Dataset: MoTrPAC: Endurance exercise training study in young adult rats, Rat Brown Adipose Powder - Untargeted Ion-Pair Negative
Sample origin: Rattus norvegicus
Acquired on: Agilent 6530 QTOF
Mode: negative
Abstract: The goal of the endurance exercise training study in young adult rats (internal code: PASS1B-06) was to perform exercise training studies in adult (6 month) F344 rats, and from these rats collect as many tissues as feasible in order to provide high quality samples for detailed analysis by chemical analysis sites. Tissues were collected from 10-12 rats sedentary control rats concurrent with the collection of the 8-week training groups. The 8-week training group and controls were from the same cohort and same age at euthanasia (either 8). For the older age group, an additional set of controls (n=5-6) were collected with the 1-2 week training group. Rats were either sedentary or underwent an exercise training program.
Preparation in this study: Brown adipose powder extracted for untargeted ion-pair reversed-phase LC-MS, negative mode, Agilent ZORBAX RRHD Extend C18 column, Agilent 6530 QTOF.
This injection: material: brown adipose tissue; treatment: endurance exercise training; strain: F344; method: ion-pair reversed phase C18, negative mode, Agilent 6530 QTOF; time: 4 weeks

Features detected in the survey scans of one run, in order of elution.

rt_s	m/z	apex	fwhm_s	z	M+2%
956	387.252	7.4e3	5	1	-
956	914.243	6.4e3	5	1	-
956	489.356	5.9e3	6	1	-
956	1084.197	4.5e3	5	-	-
956	1054.350	3.8e3	6	1	-
956	1169.175	3.4e3	4	-	-
956	571.355	3.4e3	4	-	-
956	161.093	2.4e3	6	-	-
956	205.083	2.3e3	5	-	-
956	821.451	2.3e3	5	-	-
957	905.198	8.4e3	4	1	-
957	990.175	7.5e3	4	-	-
957	486.380	6.8e3	6	-	-
957	970.671	6.5e3	4	1	-
957	1075.152	5.0e3	4	-	-
957	487.384	3.6e3	5	-	-
957	732.618	2.6e3	6	1	-
958	961.627	1.0e4	4	1	17
958	828.612	8.3e3	5	1	15
958	1173.627	6.8e3	5	1	28
958	543.306	6.3e3	5	-	-
958	1075.712	5.4e3	5	1	27
958	983.609	5.2e3	4	1	-
958	644.318	3.4e3	5	-	-
958	1097.695	2.7e3	4	1	-
958	647.290	2.4e3	4	1	-
959	500.264	5.6e3	7	1	-
959	563.359	2.2e3	7	-	-
960	437.268	6.5e3	8	1	-
960	835.548	4.7e3	5	-	-
960	746.383	3.8e3	6	1	-
960	848.550	2.6e3	15	-	-
961	568.363	1.1e4	5	1	-
961	1190.719	8.5e3	6	1	19
961	1187.744	5.2e3	5	1	32
961	749.358	5.1e3	7	1	-
961	558.332	4.4e3	9	1	50
961	834.531	3.9e3	15	-	-
961	143.992	3.3e3	48	-	-
961	610.408	2.7e3	5	1	-
961	820.517	2.4e3	14	1	-
962	878.628	4.9e3	5	1	21
963	611.527	2.5e3	5	-	-
964	752.333	4.1e3	11	1	-
965	419.241	1.1e4	7	1	-
965	506.326	7.1e3	5	1	-
965	1056.819	5.6e3	4	1	19
965	618.433	4.8e3	6	1	-
965	425.188	4.7e3	7	1	-
965	945.577	3.8e3	6	1	-
965	504.217	2.9e3	6	-	-
965	630.388	2.5e3	6	1	48
965	948.554	2.4e3	6	1	-
966	615.458	9.2e3	5	1	-
966	437.145	6.2e3	7	1	47
966	811.678	4.3e3	5	1	-
966	501.246	2.3e3	5	-	-
967	611.368	1.0e4	7	-	-
967	612.362	4.3e3	6	-	-
967	549.344	3.0e3	7	1	-
967	434.170	2.5e3	8	-	-
968	608.394	5.2e3	7	1	-
968	1051.517	2.4e3	14	1	-
969	1180.195	1.0e4	15	1	14
970	559.470	4.4e3	6	1	-
970	528.475	2.2e3	6	-	-
971	537.489	5.2e3	6	1	12
972	854.628	8.9e3	6	1	18
972	732.456	4.2e3	6	1	23
972	613.522	3.8e3	6	1	-
972	494.325	2.6e3	8	-	-
973	413.267	1.1e4	6	1	-
973	463.160	7.3e3	7	1	44
973	667.489	6.9e3	5	1	-
973	670.463	6.3e3	5	1	-
973	685.518	4.7e3	5	1	-
973	886.612	3.6e3	6	1	-
973	889.589	3.5e3	7	1	17
973	889.724	3.5e3	5	1	-
973	530.232	2.8e3	7	-	-
973	717.505	2.7e3	4	1	-
974	445.255	8.8e3	7	1	-
974	451.205	6.1e3	8	1	-
974	611.544	4.3e3	7	1	-
974	460.185	2.4e3	6	-	-
974	527.258	2.2e3	5	-	-
974	768.506	2.2e3	7	1	60
975	130.944	4.3e3	35	-	-
976	771.478	4.4e3	8	1	-
976	494.299	4.3e3	18	-	-
977	599.368	1.2e4	7	-	-
978	804.226	3.7e3	5	1	-
979	549.293	7.0e3	6	1	-
979	634.271	5.5e3	7	1	-
979	578.350	4.9e3	8	1	16
979	719.248	4.6e3	5	1	-
979	889.203	3.0e3	6	-	-
979	974.180	2.7e3	7	-	-
980	373.297	5.2e3	5	1	-
981	418.299	2.9e3	5	-	-
981	351.252	2.8e3	6	-	-
982	569.357	4.8e3	7	1	-
983	953.041	3.6e3	43	-	-
983	391.292	2.3e3	6	-	-
984	316.921	5.4e3	84	-	-
984	708.327	5.3e3	6	1	-
984	492.320	3.9e3	16	1	105
985	1166.696	7.8e3	51	1	-
986	445.368	9.8e3	5	1	-
986	444.315	4.9e3	5	1	-
986	604.364	4.4e3	6	-	-
986	506.242	2.7e3	5	1	-
987	596.393	1.0e4	6	1	8
987	389.267	6.3e3	6	1	-
987	386.327	5.8e3	5	1	-
987	684.346	4.1e3	8	1	-
987	854.299	3.9e3	8	1	-
987	443.248	3.7e3	6	-	-
987	1024.253	3.1e3	6	-	-
987	939.278	2.7e3	9	1	-
987	769.323	2.5e3	8	1	-
988	392.242	6.4e3	5	1	-
988	467.287	3.8e3	9	1	-
988	481.124	2.7e3	27	-	-
990	357.280	5.6e3	8	1	-
990	399.320	2.6e3	12	-	-
991	861.504	3.8e3	6	1	-
991	580.341	2.4e3	6	-	-
992	996.742	1.1e4	67	1	-
992	1081.719	9.9e3	37	-	-
992	351.252	5.1e3	6	-	-
992	868.063	2.7e3	69	-	-
992	352.246	2.6e3	72	-	-
993	354.226	3.0e3	6	-	-
996	851.540	1.1e4	29	1	-
996	445.368	5.0e3	6	-	-
996	772.512	3.5e3	13	1	-
996	748.485	3.4e3	8	1	-
996	568.396	2.5e3	8	-	-
996	446.371	2.5e3	4	-	-
997	848.566	3.6e3	13	-	-
998	459.330	5.5e3	6	1	-
998	571.373	4.1e3	9	1	-
998	1122.996	2.7e3	47	-	-
998	576.377	2.5e3	49	-	-
999	877.556	3.6e3	31	1	-
1000	295.264	1.0e4	7	1	-
1000	572.312	3.2e3	8	1	-
1006	545.283	2.3e3	25	-	-
1008	847.566	4.0e3	27	1	-
1008	415.323	3.2e3	7	-	-
1009	544.280	5.6e3	28	-	-
1010	1061.224	2.8e3	6	-	-
1010	793.546	2.5e3	15	-	-
1011	636.337	1.0e4	6	1	6
1011	721.314	6.8e3	6	1	-
1011	806.292	4.9e3	6	1	-
1011	891.269	3.8e3	6	1	-
1011	976.246	2.7e3	7	1	-
1011	580.382	2.2e3	10	-	-
1013	796.520	2.3e3	7	1	-
1014	763.582	9.4e3	40	-	-
1015	613.384	1.0e4	7	-	-
1015	369.301	3.3e3	5	-	-
1015	848.526	3.2e3	20	-	-
1015	788.543	2.5e3	19	-	-
1017	640.371	8.6e3	5	1	-
1017	577.375	6.3e3	7	1	-
1017	610.409	4.1e3	9	1	-
1017	484.277	3.5e3	11	1	-
1019	793.535	3.1e3	14	-	-
1023	447.271	9.9e3	8	1	-
1023	463.290	8.6e3	6	-	-
1023	359.296	5.5e3	6	1	-
1023	535.222	3.0e3	7	-	-
1024	671.521	1.1e4	5	1	-
1024	465.175	1.0e4	8	1	34
1024	674.496	7.0e3	6	1	-
1024	453.220	6.6e3	9	1	-
1024	613.560	5.2e3	9	1	-
1024	895.771	5.2e3	5	1	-
1024	945.489	4.1e3	6	1	-
1024	532.248	3.5e3	8	-	-
1024	983.817	2.8e3	9	1	-
1026	1029.875	3.6e3	8	1	49
1026	729.594	2.3e3	33	-	-
1029	615.534	5.1e3	5	1	-
1029	593.552	4.1e3	6	1	-
1029	572.312	4.0e3	8	1	-
1029	1011.857	3.9e3	13	1	-
1031	977.913	9.3e3	6	1	30
1031	847.531	6.9e3	30	-	-
1031	605.406	4.7e3	6	1	-
1031	564.346	3.1e3	6	1	-
1031	641.553	2.6e3	4	-	-
1032	668.403	6.1e3	7	1	-
1033	383.317	3.0e3	6	-	-
1035	792.521	3.6e3	28	-	-
1037	409.311	8.2e3	6	1	-
1037	945.488	6.0e3	5	-	-
1037	780.557	3.7e3	20	-	-
1037	1030.465	2.5e3	6	1	-
1037	1115.448	2.2e3	7	-	-
1038	446.331	4.2e3	6	1	-
1038	373.311	2.8e3	7	-	-
1039	463.288	1.0e4	7	1	13
1039	590.446	6.7e3	6	1	-
1039	684.397	5.1e3	7	1	-
1039	621.401	3.0e3	7	1	-
1041	477.307	4.4e3	7	-	-
1042	472.347	1.0e4	6	1	-
1044	701.596	2.6e3	23	-	-
1046	297.280	8.7e3	7	1	-
